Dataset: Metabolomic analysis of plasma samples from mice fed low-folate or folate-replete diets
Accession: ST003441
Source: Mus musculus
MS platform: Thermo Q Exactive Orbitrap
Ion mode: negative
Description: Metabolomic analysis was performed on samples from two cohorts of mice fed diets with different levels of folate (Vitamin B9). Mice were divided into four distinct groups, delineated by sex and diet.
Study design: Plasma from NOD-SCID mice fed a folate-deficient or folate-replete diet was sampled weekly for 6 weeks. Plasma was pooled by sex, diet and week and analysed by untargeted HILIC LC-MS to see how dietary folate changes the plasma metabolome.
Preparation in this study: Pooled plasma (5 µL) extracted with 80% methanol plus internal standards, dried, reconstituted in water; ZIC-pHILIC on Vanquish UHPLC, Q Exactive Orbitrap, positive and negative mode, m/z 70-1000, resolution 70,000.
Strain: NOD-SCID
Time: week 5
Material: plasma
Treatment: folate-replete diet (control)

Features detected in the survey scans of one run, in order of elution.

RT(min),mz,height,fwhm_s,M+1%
1.61,854.598,1.0e5,8,-
1.61,421.228,9.9e4,8,-
1.61,658.297,7.9e4,9,-
1.63,740.527,2.9e5,14,59
1.63,788.526,1.7e5,12,-
1.63,806.564,1.1e5,6,-
1.63,94.180,1.1e5,9,-
1.63,802.567,9.7e4,17,-
1.63,91.289,9.4e4,21,-
1.65,339.328,1.8e5,13,-
1.65,673.485,1.8e5,31,-
1.65,874.620,1.8e5,18,-
1.65,724.504,1.6e5,22,-
1.65,782.575,1.5e5,10,-
1.65,913.586,1.4e5,13,-
1.65,674.488,1.4e5,9,-
1.65,502.399,1.3e5,9,-
1.65,98.508,9.6e4,14,-
1.65,351.222,8.7e4,8,-
1.67,286.223,3.0e5,8,-
1.67,739.515,2.6e5,20,-
1.67,726.516,2.4e5,18,-
1.67,790.544,2.4e5,18,-
1.67,695.469,2.3e5,17,-
1.67,832.576,2.2e5,28,-
1.67,357.281,2.2e5,17,-
1.67,722.517,2.0e5,24,-
1.67,279.164,1.9e5,9,-
1.67,70.314,1.8e5,16,-
1.67,863.566,1.5e5,23,-
1.67,715.516,1.4e5,21,-
1.67,474.368,1.3e5,15,-
1.67,816.580,1.2e5,33,-
1.67,752.565,1.1e5,7,-
1.67,96.399,1.1e5,7,-
1.67,96.735,1.1e5,9,-
1.67,386.238,1.0e5,9,-
1.67,93.619,1.0e5,13,-
1.67,533.385,9.9e4,11,-
1.67,313.079,9.3e4,13,-
1.67,93.956,7.3e4,10,-
1.69,355.265,3.1e5,17,37
1.69,449.365,2.6e5,21,-
1.69,94.069,2.5e5,21,-
1.69,725.516,2.3e5,26,-
1.69,750.550,2.2e5,20,-
1.69,475.381,2.1e5,14,-
1.69,242.221,2.1e5,14,-
1.69,390.241,2.1e5,15,-
1.69,91.178,2.0e5,21,-
1.69,672.472,2.0e5,18,-
1.69,575.472,2.0e5,15,-
1.69,776.565,1.6e5,8,-
1.69,509.289,1.5e5,13,-
1.69,897.608,1.5e5,13,-
1.69,471.349,1.5e5,20,-
1.69,321.244,1.3e5,14,-
1.69,465.360,1.2e5,6,-
1.69,308.297,1.2e5,9,-
1.69,253.325,1.1e5,10,-
1.69,435.313,1.1e5,25,-
1.69,778.579,9.1e4,10,-
1.69,732.497,8.2e4,12,-
1.71,125.900,2.4e5,29,-
1.71,794.560,2.2e5,32,63
1.71,297.048,1.8e5,29,-
1.71,166.051,1.2e5,11,-
1.71,451.381,1.2e5,9,-
1.71,260.207,1.1e5,12,-
1.71,259.200,1.0e5,18,-
1.73,293.213,2.9e5,17,-
1.73,265.218,2.8e5,11,-
1.73,196.985,2.8e5,13,-
1.73,239.202,2.7e5,9,-
1.73,447.135,2.6e5,16,-
1.73,222.163,2.5e5,15,45
1.73,210.163,2.4e5,10,-
1.73,275.202,2.3e5,11,-
1.73,761.551,2.3e5,18,47
1.73,461.328,2.1e5,16,-
1.73,297.281,1.9e5,20,-
1.73,283.228,1.1e5,14,-
1.73,130.931,9.8e4,12,-
1.73,389.160,8.9e4,10,-
1.75,463.344,2.8e5,6,-
1.75,264.161,2.4e5,11,-
1.75,764.569,2.4e5,11,-
1.75,780.560,2.1e5,17,-
1.75,134.865,2.1e5,16,-
1.75,784.591,2.1e5,24,-
1.75,598.375,2.0e5,25,-
1.75,255.123,1.8e5,7,-
1.75,319.229,1.5e5,11,-
1.75,258.192,1.5e5,14,-
1.75,491.375,1.4e5,8,-
1.75,311.260,1.3e5,7,-
1.75,327.224,1.3e5,10,-
1.75,279.107,1.2e5,11,-
1.75,613.395,1.2e5,28,-
1.75,506.326,1.2e5,16,-
